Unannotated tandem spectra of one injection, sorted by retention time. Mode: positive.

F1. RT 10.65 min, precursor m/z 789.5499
83.0856	5.8
137.0503	6.2
153.0850	6.0
163.1174	5.6
184.0718	100.0
185.0811	22.0
395.2580	6.0
397.2780	5.5
525.5100	6.3
787.5432	30.6

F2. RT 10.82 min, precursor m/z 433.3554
95.0845	3.4
123.0768	4.6
136.1090	3.2
151.0754	100.0
152.0790	10.1
164.0869	2.6
165.0898	3.5
171.1166	2.3
177.0892	7.4
191.1053	19.4
192.1083	2.3
205.1222	6.8
414.3512	4.1
415.3527	2.3

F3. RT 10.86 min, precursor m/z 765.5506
184.0713	100.0
185.0710	10.2
186.0743	8.4
215.1763	10.1
309.2603	47.9
337.2531	16.2
355.2622	67.9
356.2567	9.6
357.2760	63.4
358.2813	13.7
373.2204	8.9
373.2766	56.1
391.2813	26.2
392.2847	7.6

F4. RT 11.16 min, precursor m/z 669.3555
109.1014	5.7
286.0217	17.3
287.0266	7.6
288.0262	6.0
306.2782	100.0
307.2761	18.8
318.0534	21.6
319.0613	5.4
346.0640	5.8
346.0842	6.7
364.0988	10.1
407.1279	6.3
622.0382	5.1
669.3572	15.0

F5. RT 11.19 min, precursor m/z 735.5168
166.0866	4.7
184.0731	100.0
342.2901	4.7
592.4354	26.7
593.4402	13.5
610.4492	23.4
611.4421	9.4
717.5264	22.9
718.5209	6.8
719.5458	3.1

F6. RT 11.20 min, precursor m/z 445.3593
149.0942	10.9
163.1122	11.1
164.0822	30.7
165.0903	100.0
166.0934	5.9
177.0914	15.9
191.1065	12.5
205.1231	18.9
217.1213	9.7
219.1424	5.8
231.1348	5.6
427.3577	5.6
428.3640	37.0
429.3678	8.1

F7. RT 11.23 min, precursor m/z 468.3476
154.1549	22.5
165.0872	22.2
186.0632	100.0
187.0707	67.8
219.1303	20.7
305.2831	71.1

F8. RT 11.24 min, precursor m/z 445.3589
136.0879	3.7
149.0950	4.6
163.1093	3.9
164.0822	20.4
165.0902	100.0
166.0944	10.0
177.0901	8.2
189.0898	5.4
191.1048	5.9
203.1064	6.1
203.1406	3.2
205.1207	15.1
428.3630	28.8
429.3677	8.6

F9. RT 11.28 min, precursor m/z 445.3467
149.0945	5.1
164.0838	18.9
165.0894	100.0
166.0932	8.3
177.0907	12.4
187.1123	5.7
189.0918	7.7
191.1073	11.9
203.1033	9.7
205.1228	27.1
206.1266	4.3
231.1369	5.2
428.3633	17.1
429.3641	4.3

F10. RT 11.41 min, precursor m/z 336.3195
93.0696	23.3
95.0863	28.6
97.0974	30.3
98.0610	27.4
100.0744	32.7
109.0994	30.0
125.0842	23.9
126.0885	28.9
147.1112	24.5
168.8661	24.5
212.2355	24.2
276.8754	30.6
277.1419	23.6
280.2610	100.0

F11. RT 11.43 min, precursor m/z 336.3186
95.0470	14.8
95.0833	21.5
98.0541	26.1
109.0977	30.6
111.1182	19.6
123.1156	19.3
128.1006	15.0
140.1074	18.0
154.1205	14.8
182.1534	12.6
212.2368	15.4
224.1990	14.4
280.2625	100.0
281.2668	20.4

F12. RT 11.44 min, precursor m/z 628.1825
167.0546	11.0
223.0633	67.4
224.0642	13.3
225.0428	41.7
281.0503	11.0
285.0086	46.3
299.0604	58.3
300.0615	15.3
301.0575	10.6
355.0700	100.0
356.0697	34.3
357.0670	17.2
359.0275	27.8
371.0976	15.5

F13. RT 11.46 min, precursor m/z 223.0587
94.9417	8.7
102.9487	8.4
132.9595	8.7
155.9741	34.1
169.0345	19.0
177.9504	9.7
190.9372	8.3
190.9794	15.0
191.0020	68.0
207.0328	77.9
208.0296	21.1
209.0068	100.0
210.0207	13.1
211.0110	11.4

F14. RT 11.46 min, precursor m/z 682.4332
109.0990	25.1
187.1466	27.6
189.1618	57.8
201.1637	30.0
203.1783	100.0
213.1612	19.1
215.1788	20.5
217.1950	22.2
295.2398	21.6
297.2587	20.0
405.3501	54.8
423.3593	41.8
527.3886	31.5
528.3907	19.3

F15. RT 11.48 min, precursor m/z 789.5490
184.0727	100.0
185.0767	20.7
186.0795	6.2
339.2643	6.2
357.2754	10.6
358.2785	13.9
359.2790	7.6
363.2010	7.8
397.2728	52.4
398.2683	15.3
415.2812	57.2
416.2843	21.4

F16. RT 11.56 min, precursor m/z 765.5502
161.1308	4.4
175.1488	3.5
184.0706	49.7
185.0761	9.7
186.0790	5.1
195.1351	4.5
221.1518	5.3
247.1727	5.3
339.2651	5.0
355.2617	23.9
356.2686	4.6
357.2778	100.0
358.2808	18.4
373.2724	7.1

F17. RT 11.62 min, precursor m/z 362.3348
81.0701	85.7
91.0549	38.8
93.0685	34.1
95.0836	89.1
107.0813	64.3
109.0643	33.2
109.0992	61.7
121.1011	38.5
126.0905	33.0
136.1209	34.4
166.1251	100.0
182.1562	39.7
222.1860	38.3
292.2599	34.4

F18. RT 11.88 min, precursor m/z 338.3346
93.0683	50.7
95.0847	100.0
97.1013	44.3
100.0721	38.4
107.0852	71.4
109.0998	62.0
111.0775	61.5
114.0903	85.5
121.1009	78.5
135.1155	77.0
149.1293	51.4
177.1627	40.7
296.3289	36.9
303.3050	37.4

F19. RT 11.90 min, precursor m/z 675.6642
97.0979	8.0
114.0910	5.6
125.1308	5.5
135.1121	5.5
142.1214	5.6
149.1313	5.8
163.1453	6.2
184.0725	100.0
185.0760	9.0
198.1871	5.4
303.3048	14.6
321.3125	17.5
338.3424	74.9
339.3429	14.5

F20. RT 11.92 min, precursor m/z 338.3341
93.0681	63.3
95.0836	80.3
97.0631	70.9
97.0994	60.0
100.0738	80.9
107.0841	89.6
109.0994	65.5
111.0785	63.1
114.0898	69.1
121.1003	97.6
125.0949	53.3
135.1159	100.0
139.1105	44.6
149.1303	72.9

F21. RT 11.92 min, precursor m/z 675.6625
111.1153	5.8
121.0996	6.1
128.1053	5.8
135.1163	8.4
142.1230	5.3
149.1313	8.9
163.1479	5.6
184.0726	30.7
226.2173	5.2
303.3048	24.4
321.3134	34.2
322.3164	7.6
338.3414	100.0
339.3441	22.6

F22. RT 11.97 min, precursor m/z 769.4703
184.0737	100.0
195.1058	5.7
243.0899	4.9
469.2810	7.5
491.2610	28.8
492.2828	6.4
519.2987	9.9
520.3010	12.9
665.5536	7.0
712.5826	5.9

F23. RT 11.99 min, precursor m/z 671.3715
184.0461	2.9
184.0718	21.1
286.0286	23.7
308.2248	4.8
308.2933	100.0
309.2987	17.7
311.2886	3.1
315.1939	2.8
318.0515	17.0
319.0540	3.7
320.0674	3.2
346.0796	2.7
364.0931	10.4
671.3682	6.3

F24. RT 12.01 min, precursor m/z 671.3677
184.0751	17.5
195.0991	2.4
286.0230	15.9
287.0365	3.6
288.0208	6.8
308.2953	100.0
309.2968	19.3
318.0553	17.1
319.0569	2.8
320.0513	3.5
346.0805	5.1
364.0920	7.5
366.0925	2.3
407.1388	2.5

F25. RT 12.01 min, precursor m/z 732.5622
133.1015	5.2
135.1169	4.1
158.0798	7.3
161.1293	4.3
184.0724	100.0
215.1793	9.6
216.1831	4.1
229.1534	11.7
321.2568	12.2
332.2203	4.2
339.2724	19.6
340.2731	4.9
414.2996	70.8
415.3002	13.6

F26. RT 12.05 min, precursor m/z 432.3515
151.0709	24.2
152.0798	8.5
163.1122	5.2
164.0821	30.9
173.0902	5.8
175.0759	5.0
177.0821	5.9
189.0911	30.6
191.1048	100.0
192.1123	11.7
201.1297	4.7
205.1223	15.6
218.1304	4.8
229.0039	4.7

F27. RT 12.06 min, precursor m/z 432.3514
135.0808	3.5
150.0668	3.3
151.0756	20.1
152.0807	8.6
163.1132	6.7
164.0827	34.2
165.0812	3.1
189.0898	12.0
190.0952	3.9
191.1064	100.0
192.1134	8.7
203.1076	5.8
205.1216	3.3
295.3015	3.9

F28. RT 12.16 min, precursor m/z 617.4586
267.9391	11.6
290.9239	14.0
291.9414	11.7
331.9493	17.1
339.2504	40.7
351.9670	12.1
373.9666	14.5
393.9751	25.6
415.9700	25.4
455.9824	18.7
475.9795	12.7
477.9927	53.9
540.0093	100.0
558.0239	39.1

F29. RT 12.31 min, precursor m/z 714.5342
184.0756	5.7
250.2460	10.6
254.2479	3.9
262.2529	100.0
263.2566	13.5
264.2634	7.2
280.2710	8.9
284.8249	4.0
415.3027	3.8
504.4845	4.9
516.4796	7.1
518.4996	5.2
519.5109	4.0
696.5389	4.1

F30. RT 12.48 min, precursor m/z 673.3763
116.9841	6.5
121.0377	5.5
165.0973	5.7
184.0732	47.2
208.0583	8.1
284.2921	5.6
308.2939	100.0
309.2971	23.9
313.1573	6.6
334.0835	14.9
336.0869	10.5
611.4618	5.5
641.3661	14.9
671.3813	8.1

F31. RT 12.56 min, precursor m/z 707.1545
184.0701	13.7
185.0804	4.6
355.0723	4.8
356.0650	8.3
357.0609	8.0
358.0641	5.6
359.0302	11.2
361.0224	9.0
371.0965	4.7
495.2741	6.5
534.5181	5.1
551.3270	6.1
663.4478	6.2
707.1646	100.0

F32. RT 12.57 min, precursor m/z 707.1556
223.0626	64.2
225.0549	37.6
285.0066	31.0
286.0072	32.9
287.0088	35.6
299.0646	60.5
300.0612	59.4
355.0680	60.2
356.0693	64.1
357.0665	100.0
358.0678	42.7
359.0263	52.9
361.0260	36.4
431.0879	30.6

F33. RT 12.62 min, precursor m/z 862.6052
252.2667	6.7
253.2708	4.7
256.2607	4.5
264.2679	100.0
265.2729	20.6
266.2759	4.5
282.2775	20.8
283.2799	4.0
490.4972	5.6
502.4984	7.7
503.5002	3.0
520.5077	35.9
521.5096	14.0
845.6183	4.3

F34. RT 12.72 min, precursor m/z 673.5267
109.0995	4.7
159.1138	5.3
184.0719	21.4
185.0846	4.7
215.1800	6.2
245.1543	12.7
309.2580	46.1
310.2606	8.7
319.2395	5.0
337.2527	35.6
338.2538	10.9
355.2630	100.0
356.2649	22.9
357.2740	9.9

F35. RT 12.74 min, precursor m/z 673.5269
145.0990	6.0
149.1322	7.4
201.1636	5.7
215.1768	7.0
227.1426	12.9
245.1542	23.0
309.2584	43.6
310.2618	13.6
319.2370	8.1
337.2525	34.8
338.2537	11.5
355.2632	100.0
356.2663	24.4
357.2774	6.3

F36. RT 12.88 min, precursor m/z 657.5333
147.1168	10.9
175.1486	13.2
177.1611	10.7
195.1340	9.2
201.1642	10.9
215.1779	13.4
229.1963	10.8
247.1669	9.0
247.2394	11.9
261.1877	20.8
265.2496	16.6
283.2641	10.7
357.2782	100.0
358.2821	27.6

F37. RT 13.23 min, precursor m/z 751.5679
109.1009	6.8
149.1303	10.5
184.0771	6.0
189.1617	5.7
201.1637	10.2
215.1807	9.6
225.1577	6.4
247.1647	7.9
261.1853	7.3
321.2570	6.1
339.2668	16.4
357.2787	100.0
358.2814	24.5
361.2718	8.1

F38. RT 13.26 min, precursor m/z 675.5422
121.0998	6.0
149.1318	10.1
201.1626	5.5
215.1789	10.7
247.1706	5.9
247.2419	6.6
261.1861	8.0
265.2497	7.5
283.2652	7.8
311.2696	10.3
321.2566	7.6
339.2665	15.3
357.2773	100.0
358.2819	27.4

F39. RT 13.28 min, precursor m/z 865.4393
273.1914	3.2
323.2595	4.3
375.2119	3.2
389.2512	3.3
403.2356	4.2
697.4327	4.3
697.5376	100.0
698.5367	39.9
699.5497	11.0

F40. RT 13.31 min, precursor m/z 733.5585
135.1151	10.4
177.1283	11.2
181.1195	8.8
184.0738	27.6
195.1369	15.9
201.1690	8.2
221.1565	14.9
249.1871	10.0
275.2083	10.6
323.2726	10.0
339.2639	9.0
357.2807	100.0
358.2827	27.1
359.2921	44.7

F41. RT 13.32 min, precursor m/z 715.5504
109.0976	12.1
135.1185	17.1
149.1305	14.2
189.1589	11.7
195.1363	15.2
209.1476	14.1
221.1579	11.5
223.1771	11.4
249.1841	23.3
263.2037	15.9
275.1934	11.8
357.2755	100.0
358.2797	24.2
359.2913	53.4

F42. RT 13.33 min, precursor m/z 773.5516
175.1287	12.8
184.0732	100.0
185.0762	15.4
186.1240	9.6
209.0695	9.3
239.1259	9.6
267.1253	12.7
340.2661	12.0
357.2742	24.4
358.2739	16.2
415.2884	54.4

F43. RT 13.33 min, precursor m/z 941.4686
157.1261	4.6
415.2900	6.4
773.5690	100.0
774.5734	44.8
775.5749	16.9
895.4673	5.9

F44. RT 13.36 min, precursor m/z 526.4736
190.9021	6.1
224.2398	13.8
225.2421	5.5
236.2370	100.0
237.2396	10.2
238.2409	3.7
254.2474	13.0
478.4549	5.2

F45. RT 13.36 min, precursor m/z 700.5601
121.1020	2.4
184.0719	11.1
252.2695	5.6
253.2725	2.8
256.2599	2.7
257.2551	2.5
264.2684	100.0
265.2731	14.5
266.2740	3.1
282.2794	11.9
283.2723	3.0
520.5123	5.8
521.5135	4.5
697.5219	5.6

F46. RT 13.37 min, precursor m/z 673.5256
121.1027	15.9
147.1140	12.0
161.1302	9.7
193.1247	16.7
201.1634	15.3
203.1739	10.7
215.1798	14.3
253.2540	14.1
261.1833	12.5
299.2578	43.6
300.2578	13.7
339.2656	29.2
357.2784	100.0
358.2838	15.6

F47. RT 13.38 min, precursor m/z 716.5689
135.1120	10.5
149.1358	13.7
163.1476	8.1
177.1631	8.9
226.1426	9.6
252.1587	9.5
323.2767	41.8
341.2862	62.9
342.2884	14.8
357.2793	29.0
358.2841	9.0
359.2940	15.9
416.3176	100.0
417.3175	37.3

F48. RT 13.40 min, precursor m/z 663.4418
251.0509	4.9
327.0800	8.0
383.1367	8.8
384.1465	5.6
439.1997	47.2
440.2096	9.6
495.2632	100.0
496.2650	35.8
497.2711	6.8
551.3285	40.6
552.3310	16.9
607.3900	18.7
608.3796	6.5
663.4398	7.5

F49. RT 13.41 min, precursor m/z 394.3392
134.0953	100.0
138.0357	19.5
207.0986	22.7
322.2518	90.4
323.2553	38.9
379.3171	29.8

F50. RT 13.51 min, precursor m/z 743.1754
149.0454	15.6
167.0544	31.9
225.0444	15.9
239.0944	38.6
281.0521	15.1
299.0615	100.0
300.0634	32.9
301.0591	22.8
341.0140	9.9
344.9759	10.1
355.0675	15.8
359.0276	45.5
360.0313	19.5
415.0366	19.5

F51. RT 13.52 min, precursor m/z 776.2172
223.0624	35.1
225.0426	16.1
281.0509	11.3
285.0093	37.3
299.0613	54.5
300.0613	15.2
355.0685	100.0
356.0690	36.0
357.0669	15.3
359.0268	47.2
360.0270	14.3
371.0996	30.3
372.1036	10.1
429.0896	18.3

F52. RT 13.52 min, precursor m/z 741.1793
149.0440	15.5
167.0551	43.2
225.0423	31.2
239.0940	36.8
281.0504	17.5
285.0086	11.6
299.0607	100.0
300.0619	26.3
301.0590	17.8
344.9767	15.1
355.0693	11.9
359.0276	50.2
360.0282	13.0
415.0367	17.1

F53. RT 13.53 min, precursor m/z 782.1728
184.0719	100.0
223.0636	13.4
225.0554	17.0
285.0114	19.5
287.0096	16.2
300.0603	21.1
301.0587	33.9
355.0732	28.8
356.0724	28.1
357.0669	56.2
358.0674	17.1
359.0701	13.6
360.0303	16.6
361.0285	18.0

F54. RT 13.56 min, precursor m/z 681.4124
425.1550	24.3
481.2149	63.0
495.2699	27.9
513.2385	100.0
514.2424	49.7
535.2943	28.5
537.2791	86.2
538.2852	36.0
569.3009	95.4
570.3022	33.7
591.3591	37.8
625.3661	69.0
626.3630	22.7
647.4182	25.2

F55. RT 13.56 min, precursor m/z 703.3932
184.0715	27.8
228.1467	11.6
483.2319	11.2
497.2773	19.7
498.2802	14.1
645.3682	22.3
646.3653	25.6
647.3600	9.4
671.3819	100.0
672.3879	49.5
673.3931	13.8
685.4008	12.1
689.3931	14.4
690.3851	8.3

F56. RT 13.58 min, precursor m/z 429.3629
149.0948	15.9
150.0990	6.9
163.1102	7.6
165.0902	100.0
175.1100	9.5
177.0896	22.1
178.0933	5.0
191.1062	23.6
205.1203	20.5
209.0784	4.7
220.1376	5.3
233.1486	6.1
248.1635	5.7
427.3018	8.8

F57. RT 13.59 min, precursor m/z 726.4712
184.0702	11.9
495.2631	18.4
496.2701	11.6
513.2381	12.8
514.2413	11.2
551.3305	10.3
552.3337	10.1
569.3109	9.4
570.2887	9.8
608.3944	10.9
625.3746	16.0
685.4349	100.0
686.4406	54.0
687.4371	14.6

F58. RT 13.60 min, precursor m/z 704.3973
184.0759	26.7
228.1468	7.3
483.2386	6.8
497.2808	17.4
498.3178	7.1
593.4611	10.0
645.3531	10.0
645.3834	9.1
646.3672	7.0
648.3536	7.0
671.3826	100.0
672.3879	37.4
685.3943	7.3
689.4004	28.3

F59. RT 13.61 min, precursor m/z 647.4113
123.0409	17.8
267.1924	18.2
323.2397	16.7
367.1118	24.6
423.1754	79.2
424.1622	30.5
479.1839	19.1
479.2396	100.0
480.2325	46.8
535.2929	74.8
536.2992	27.3
591.3686	80.1
592.3666	24.4
645.5046	24.6

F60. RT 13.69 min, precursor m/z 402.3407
108.0538	5.7
110.0741	3.9
117.9549	4.2
136.0477	23.3
137.0577	83.5
138.0651	33.8
149.0620	4.7
150.0656	11.8
151.0737	6.9
163.0759	9.9
177.0897	100.0
178.0912	7.8
191.1078	8.8
255.1191	3.5

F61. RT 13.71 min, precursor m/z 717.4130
228.1455	5.9
402.2849	14.1
417.3029	7.5
481.2477	7.3
497.2762	24.6
498.2816	8.7
669.4030	99.3
670.4086	56.4
671.4126	16.5
687.4132	8.5
688.4163	6.4
702.3992	100.0
703.4016	38.4
704.4052	10.9

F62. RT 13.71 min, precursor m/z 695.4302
423.1767	11.2
453.1824	14.2
479.2332	62.9
480.2379	16.5
509.2471	30.4
535.2956	100.0
536.3016	28.3
565.3060	9.7
591.3584	82.9
592.3612	47.1
593.3624	13.0
647.4219	63.2
648.4249	23.4
649.4261	9.8

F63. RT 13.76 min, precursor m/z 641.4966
106.0474	14.9
135.1117	10.7
145.0595	62.5
163.0703	20.7
237.2204	100.0
238.2243	30.6
266.2469	58.5
267.2510	23.0
294.2423	69.9
295.2416	10.7
312.2522	39.6
326.2657	11.5
381.2767	24.2
399.2824	21.9

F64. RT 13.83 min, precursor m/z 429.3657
149.1004	11.6
151.0772	23.6
163.1108	27.9
165.0906	100.0
167.0698	36.8
175.1102	14.2
177.0914	27.0
179.1080	11.9
191.1052	24.5
203.1058	13.2
205.1202	13.1
206.1248	15.0
427.2993	12.3
429.3702	11.9

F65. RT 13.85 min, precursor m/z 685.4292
149.1310	5.4
184.0685	4.7
187.1099	3.7
190.8967	4.6
209.0748	4.8
237.1460	6.3
237.2192	4.2
311.2592	5.2
551.3398	4.1
571.4814	5.8
572.4803	3.6
575.5006	8.0
685.4361	100.0

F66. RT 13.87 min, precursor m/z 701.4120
123.0399	39.0
134.9814	49.3
184.0702	100.0
255.1180	36.8
483.2445	29.8
593.4588	33.8
645.3881	33.8
671.3751	81.2
672.3690	34.6
699.5303	33.1

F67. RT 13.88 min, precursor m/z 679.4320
437.1809	15.8
438.1873	11.3
493.2479	55.3
494.2501	27.7
495.2610	24.7
496.2720	9.6
549.3117	100.0
550.3149	39.5
551.3295	15.0
605.3754	81.9
606.3789	35.9
607.3787	14.8
661.4392	45.6
662.4388	19.2

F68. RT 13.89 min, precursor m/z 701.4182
135.1119	0.6
184.0725	0.7
363.2248	0.6
366.1897	0.7
574.4767	0.8
625.3693	0.5
671.3728	1.3
681.4616	0.5
701.4284	100.0

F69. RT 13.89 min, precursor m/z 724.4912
495.2694	63.9
549.3148	59.9
550.3148	25.4
551.3335	36.5
605.3755	100.0
606.3743	23.1
607.3870	49.7
608.3848	21.8
661.4341	90.6
662.4363	45.8
679.4444	47.7
680.4501	22.0
685.4344	82.1
686.4318	21.8

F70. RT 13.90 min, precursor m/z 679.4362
437.1912	16.6
439.2009	17.2
493.2513	62.9
494.2522	18.3
495.2635	32.6
511.2590	14.6
549.3127	100.0
550.3143	26.9
551.3299	15.8
567.3244	16.9
605.3746	70.8
606.3799	26.4
661.4388	47.4
662.4408	22.6

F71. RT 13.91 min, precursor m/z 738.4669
439.1948	13.5
495.2648	36.5
496.2697	21.6
511.2606	41.2
512.2625	15.0
535.2977	11.9
551.3259	23.0
567.3228	89.3
568.3312	42.8
623.3870	100.0
624.3882	59.4
661.4451	12.1
679.4519	66.2
680.4450	26.5

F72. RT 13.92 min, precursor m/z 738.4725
439.2019	20.7
455.1940	9.9
495.2657	40.8
511.2059	7.9
511.2598	58.5
512.2581	27.2
529.2611	8.2
551.3301	17.5
567.3233	100.0
568.3272	43.8
623.3868	88.4
624.3855	44.8
679.4482	50.2
680.4479	24.7

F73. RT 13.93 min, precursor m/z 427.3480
135.0806	8.3
149.0908	12.6
163.1140	15.8
164.0780	11.7
165.0910	100.0
166.0978	10.9
175.1060	11.9
177.0933	16.3
177.1259	11.2
178.0909	8.8
189.0912	10.5
189.1249	10.7
191.1065	10.2
205.1198	23.7

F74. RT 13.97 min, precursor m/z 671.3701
107.0859	67.2
225.0417	61.2
237.1109	73.1
299.0723	100.0

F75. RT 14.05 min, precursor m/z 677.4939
123.0392	6.5
435.2841	14.5
439.1997	14.3
493.2536	14.9
495.2646	11.3
511.2639	10.7
549.3124	26.7
590.4754	15.1
591.4739	12.6
605.3702	25.6
606.3771	9.7
623.3865	7.1
661.4332	9.3
677.5030	100.0

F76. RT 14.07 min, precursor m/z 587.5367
177.0523	10.9
317.1844	11.0
331.9539	11.1
413.9164	10.9
494.0149	10.2
558.0192	100.0
559.0142	19.1

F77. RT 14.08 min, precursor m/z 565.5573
281.2929	17.1
282.2782	100.0
283.2835	18.6
299.3035	13.3
300.3096	2.6
309.3260	16.2
310.3088	85.6
311.3148	18.4
312.3191	3.5
327.3361	13.2
328.3372	3.7

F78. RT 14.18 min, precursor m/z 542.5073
95.0836	13.0
251.0010	13.9
252.2670	92.8
253.2673	13.1
256.2643	21.4
270.2773	100.0
271.2782	19.8
272.2620	36.7
283.2612	18.7
311.2921	20.1
506.4875	17.3
524.4984	73.9
525.5038	24.6
540.5345	17.2

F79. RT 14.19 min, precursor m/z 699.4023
146.0959	74.6
184.0659	78.3
191.1132	75.5
213.1626	77.4
237.1053	75.5
239.1264	86.8
572.4872	83.0
573.4791	90.6
574.4901	100.0
648.4186	76.4

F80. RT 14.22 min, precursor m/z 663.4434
277.1753	3.4
383.1396	11.1
384.1406	4.4
439.1997	42.4
440.2031	12.1
495.2661	100.0
496.2693	27.0
497.2696	5.5
551.3243	30.2
552.3359	13.3
553.3222	3.3
607.3975	18.3
608.4017	9.8
663.4468	6.2

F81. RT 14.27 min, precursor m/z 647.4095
239.0992	7.5
295.1559	7.4
387.1689	11.1
403.1992	8.4
423.1758	15.9
479.2330	60.5
480.2403	8.7
481.2021	12.6
535.2962	100.0
536.2970	41.7
537.2651	9.8
591.3580	91.4
592.3646	46.6
593.3373	11.2

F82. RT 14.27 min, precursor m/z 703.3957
184.0758	7.2
293.0991	5.9
483.2320	18.6
497.2652	10.4
628.3638	5.8
645.3638	16.8
646.3864	5.6
671.3829	100.0
672.3857	48.8
673.3903	11.3
685.4020	18.0
700.4178	9.7
701.3266	10.9
701.4261	60.5

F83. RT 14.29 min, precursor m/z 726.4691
495.2708	12.8
496.2654	7.5
535.2968	15.4
551.3210	7.1
552.3301	10.8
591.3585	30.5
592.3659	15.1
608.3896	9.6
647.4205	100.0
648.4269	48.8
664.4689	9.4
685.4337	49.3
686.4456	26.7
687.4521	10.1

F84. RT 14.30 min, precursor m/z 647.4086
347.1414	4.1
367.1073	3.1
403.1987	3.5
423.1719	10.2
424.1692	3.5
479.2345	46.2
480.2366	14.2
535.2975	100.0
536.2998	33.7
537.3018	8.8
538.3228	2.1
591.3594	84.9
592.3632	30.2
593.3580	6.0

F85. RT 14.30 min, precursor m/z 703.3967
277.0571	4.3
293.0890	4.1
367.1428	3.5
483.2233	10.1
484.2283	3.5
645.3719	11.6
646.3758	4.5
655.3581	5.2
671.3824	100.0
672.3856	42.6
673.3900	12.4
685.3950	11.9
701.4266	13.5
703.4050	25.2

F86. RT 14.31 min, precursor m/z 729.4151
195.1324	3.8
535.2883	5.6
536.3004	2.7
591.3655	10.7
592.3660	4.5
647.4190	31.7
648.4234	17.7
649.4290	7.0
683.4193	5.7
684.4337	5.7
685.4384	22.5
686.4396	17.1
687.4571	4.2
729.4236	100.0

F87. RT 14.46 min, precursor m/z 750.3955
90.9722	5.3
148.9981	17.7
253.1412	6.1
283.2629	4.9
386.2345	5.0
647.4412	5.2
709.3782	100.0
710.3807	44.5
711.2615	5.4
711.3815	55.8
712.3708	18.1

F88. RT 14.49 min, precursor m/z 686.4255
123.0403	37.5
135.1147	44.0
149.0945	40.8
181.0840	43.7
195.1055	28.5
211.1448	31.1
261.2260	25.6
339.2751	34.6
414.2973	100.0
575.4948	33.7
669.4890	37.9

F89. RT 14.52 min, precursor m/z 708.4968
134.9836	8.9
439.2021	12.4
495.2626	90.6
496.2748	33.6
497.2665	11.6
551.3268	100.0
552.3297	34.8
553.3174	12.8
607.3303	9.3
607.3900	70.4
608.3460	8.3
608.3949	20.6
663.4540	24.1
664.4549	24.3

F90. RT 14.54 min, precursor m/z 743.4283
184.0770	21.6
267.1333	19.3
474.2760	22.5
591.3665	24.3
625.3653	18.4
683.4193	40.0
702.4114	68.2
703.4109	32.0
741.4595	100.0

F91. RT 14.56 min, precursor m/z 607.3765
193.0879	4.8
249.2207	5.6
323.2522	5.2
383.1386	24.0
384.1418	8.7
439.1502	6.1
439.2036	70.2
440.2101	15.7
495.2657	100.0
496.2682	31.2
497.2740	7.3
551.3336	21.2
552.3311	13.3
605.4947	6.2

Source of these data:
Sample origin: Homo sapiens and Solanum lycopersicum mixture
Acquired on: maXis
Study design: Benchmark dataset of defined mixtures of four extracts (NIST human serum, two human fecal samples, tomato seedling) at different ratios, run in triplicate. Three chromatographic conditions were run on a qTOF to test ordination methods.
Serum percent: 75
Extract: 70/30 methanol/water, SPE Oasis HLB
Material: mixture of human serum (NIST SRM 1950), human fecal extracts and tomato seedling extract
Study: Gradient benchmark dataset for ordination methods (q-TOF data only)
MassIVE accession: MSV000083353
